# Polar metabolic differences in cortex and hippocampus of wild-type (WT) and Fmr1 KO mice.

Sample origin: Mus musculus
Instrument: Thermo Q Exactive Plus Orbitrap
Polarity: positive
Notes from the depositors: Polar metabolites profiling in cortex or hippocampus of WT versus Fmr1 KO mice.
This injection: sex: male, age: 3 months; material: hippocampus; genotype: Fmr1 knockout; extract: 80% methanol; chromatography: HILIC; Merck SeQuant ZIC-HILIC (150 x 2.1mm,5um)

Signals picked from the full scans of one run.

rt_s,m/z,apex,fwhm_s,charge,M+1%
697,887.836,1.6e5,13,-,-
697,739.631,1.5e5,10,-,-
699,765.481,5.1e5,13,-,-
699,696.155,3.8e5,6,-,-
699,822.108,3.3e5,20,-,-
699,742.634,3.2e5,7,-,-
699,742.531,3.0e5,13,-,-
699,652.412,2.7e5,10,2,99
699,695.063,2.7e5,7,-,-
699,795.392,2.3e5,16,-,-
699,739.197,2.3e5,15,-,-
699,696.123,2.2e5,13,-,-
699,424.102,1.4e5,16,-,-
700,792.605,4.2e5,15,-,-
700,924.496,3.9e5,19,-,-
700,821.812,3.6e5,15,-,-
700,768.101,2.8e5,9,-,-
700,924.413,2.2e5,15,-,-
700,115.087,2.1e5,25,-,-
702,742.563,4.8e5,15,-,-
702,358.030,1.1e5,10,-,-
703,362.985,3.6e5,22,-,-
703,693.156,2.5e5,26,-,-
703,742.431,2.4e5,15,-,-
703,768.172,2.1e5,15,-,-
703,693.468,2.0e5,20,-,-
705,887.715,2.9e5,9,-,-
708,715.869,2.6e5,9,-,-
708,716.226,2.6e5,23,-,-
708,322.993,2.6e5,22,-,-
708,340.019,1.8e5,15,-,-
708,406.145,1.7e5,15,-,-
708,340.063,1.6e5,23,-,-
708,840.652,1.2e5,13,-,-
708,932.942,1.1e5,13,-,-
709,767.962,1.9e5,17,-,-
709,148.060,8.7e4,9,-,-
710,932.829,1.6e5,6,-,-
710,887.475,1.3e5,10,-,-
710,344.974,8.3e4,7,-,-
712,887.677,1.4e5,12,-,-
713,189.135,1.6e5,22,-,-
719,987.525,1.1e5,13,-,-
721,545.964,1.3e5,17,-,-
721,124.041,6.7e4,32,-,-
722,172.116,6.9e4,9,-,-
724,523.998,4.5e5,23,-,-
724,405.009,9.8e4,12,-,-
724,101.060,7.0e4,10,-,-
726,988.288,1.2e5,20,-,-
726,184.181,6.4e4,12,-,-
728,840.549,1.4e5,71,-,-
731,203.007,1.2e5,45,-,-
731,932.944,1.0e5,13,-,-
731,156.158,8.0e4,10,-,-
734,933.997,3.6e5,25,-,-
734,714.808,1.1e5,23,-,-
734,220.925,7.7e4,19,-,-
735,325.160,1.6e5,18,-,-
735,152.057,1.0e5,34,-,-
737,932.885,1.3e5,9,-,-
738,714.977,5.6e4,13,-,-
740,164.930,8.1e4,17,-,-
741,128.954,1.6e5,44,-,-
743,884.894,1.8e5,7,-,-
743,765.377,1.3e5,16,-,-
743,158.083,1.0e5,18,-,-
743,159.100,5.9e4,7,-,-
744,213.160,6.0e4,12,-,-
745,884.629,2.8e5,19,-,-
745,883.733,1.4e5,9,-,-
745,716.127,1.4e5,15,-,-
745,428.275,7.6e4,12,-,-
748,934.052,3.0e5,17,-,-
748,988.230,9.0e4,15,-,-
750,765.239,1.2e5,16,-,-
751,988.525,4.5e5,22,-,-
751,157.170,3.3e5,80,-,-
751,840.600,1.5e5,39,-,-
753,218.186,3.9e5,39,-,-
753,232.165,2.9e5,22,-,-
756,933.940,4.9e5,7,-,-
756,367.134,2.6e5,20,-,-
756,884.420,1.8e5,9,-,-
756,884.946,1.7e5,22,-,-
756,739.997,1.6e5,9,-,-
756,989.877,1.3e5,13,-,-
756,739.865,1.3e5,19,-,-
756,286.055,9.1e4,13,-,-
756,125.071,7.9e4,25,-,-
757,884.894,2.6e5,12,-,-
757,987.642,1.1e5,45,-,-
757,258.061,7.2e4,7,-,-
757,373.321,6.9e4,29,-,-
759,191.103,5.6e5,20,-,-
759,304.066,2.7e5,17,-,-
759,840.449,1.8e5,23,-,-
759,366.040,1.6e5,17,-,-
759,360.032,1.2e5,15,-,-
759,359.204,7.8e4,12,-,-
759,315.187,7.8e4,12,-,-
759,214.099,7.5e4,20,-,-
760,191.077,3.8e5,25,-,-
760,932.774,2.1e5,17,-,-
760,932.884,2.0e5,10,-,-
760,276.071,1.3e5,17,-,-
760,112.076,1.2e5,23,-,-
760,226.086,8.4e4,17,-,-
760,740.031,8.0e4,12,-,-
760,212.106,7.4e4,31,-,-
760,185.069,7.3e4,20,-,-
760,159.100,6.1e4,26,-,-
761,210.109,1.8e5,31,-,-
761,933.440,1.5e5,29,-,-
761,714.557,9.2e4,17,-,-
763,358.200,4.6e5,19,-,-
763,148.110,1.4e5,20,-,-
763,987.821,9.3e4,16,-,-
764,933.941,4.5e5,26,-,-
764,988.819,4.1e5,33,-,-
764,739.731,1.6e5,10,-,-
764,101.108,8.7e4,20,-,-
764,159.157,6.4e4,9,-,-
766,884.840,3.0e5,9,-,-
766,988.291,1.2e5,31,-,-
766,884.050,7.3e4,10,-,-
767,840.500,1.8e5,31,-,-
767,209.075,1.1e5,31,-,-
770,668.307,8.3e4,12,-,-
770,933.054,7.7e4,12,-,-
770,152.057,7.2e4,23,-,-
772,884.787,3.0e5,13,-,-
772,250.051,1.9e5,51,-,-
772,840.699,1.2e5,12,-,-
772,714.808,9.8e4,9,-,-
772,309.094,6.1e4,13,-,-
773,667.955,2.5e5,28,-,-
773,932.830,1.6e5,20,-,-
773,989.113,1.5e5,25,-,-
775,255.097,1.6e5,41,-,-
776,932.664,9.5e4,13,-,-
776,80.050,5.1e4,12,-,-
776,118.091,5.0e4,9,-,-
777,104.107,5.6e5,9,-,-
777,746.409,1.4e5,25,-,-
777,83.086,7.6e4,23,-,-
777,111.056,7.1e4,29,-,-
780,668.073,2.5e5,16,-,-
780,668.013,2.1e5,25,-,-
780,700.011,2.0e5,15,-,-
780,756.881,1.1e5,12,3,136
780,668.249,8.5e4,12,-,-
780,112.095,6.7e4,19,-,-
782,716.160,7.8e4,7,-,-
783,709.827,1.9e5,39,-,-
783,746.477,1.0e5,13,-,-
783,133.101,6.8e4,38,-,-
783,286.238,6.1e4,9,-,-
785,988.407,3.8e5,6,-,-
785,884.629,3.1e5,19,-,-
785,709.702,2.7e5,36,-,-
785,757.148,1.6e5,23,-,-
785,709.954,1.5e5,16,-,-
785,932.886,1.4e5,16,-,-
785,667.897,1.1e5,12,-,-
785,933.106,1.1e5,19,3,206
785,159.157,6.2e4,20,-,-
786,175.111,2.9e5,12,-,-
786,840.599,1.9e5,20,-,-
786,757.015,1.6e5,29,-,-
786,175.108,1.0e5,25,-,-
786,94.066,9.4e4,82,-,-
786,799.654,8.9e4,9,-,-
788,215.154,5.2e5,25,-,-
788,709.765,2.7e5,10,-,-
788,709.889,1.7e5,20,-,-
788,709.576,1.3e5,19,-,-
788,699.822,1.1e5,16,-,-
788,884.998,1.0e5,20,-,-
788,885.103,7.5e4,13,-,-
788,100.025,6.2e4,10,-,-
788,746.608,5.4e4,15,-,-
789,757.081,2.0e5,31,-,-
789,691.817,1.1e5,13,-,-
789,811.016,1.1e5,19,-,-
789,279.101,6.4e4,10,-,-
791,989.055,2.0e5,26,-,-
791,668.132,1.9e5,33,-,-
791,166.086,6.2e4,20,-,-
792,219.109,3.5e5,23,-,-
792,175.129,2.4e5,13,-,-
792,746.544,1.3e5,13,-,-
792,175.131,1.2e5,15,-,-
793,386.206,2.7e5,20,-,-
793,709.640,1.4e5,20,-,-
793,157.108,1.2e5,26,-,-
793,716.095,9.4e4,10,-,-
793,114.103,8.0e4,15,-,-
793,238.115,7.9e4,17,-,-
793,128.107,7.8e4,45,-,-
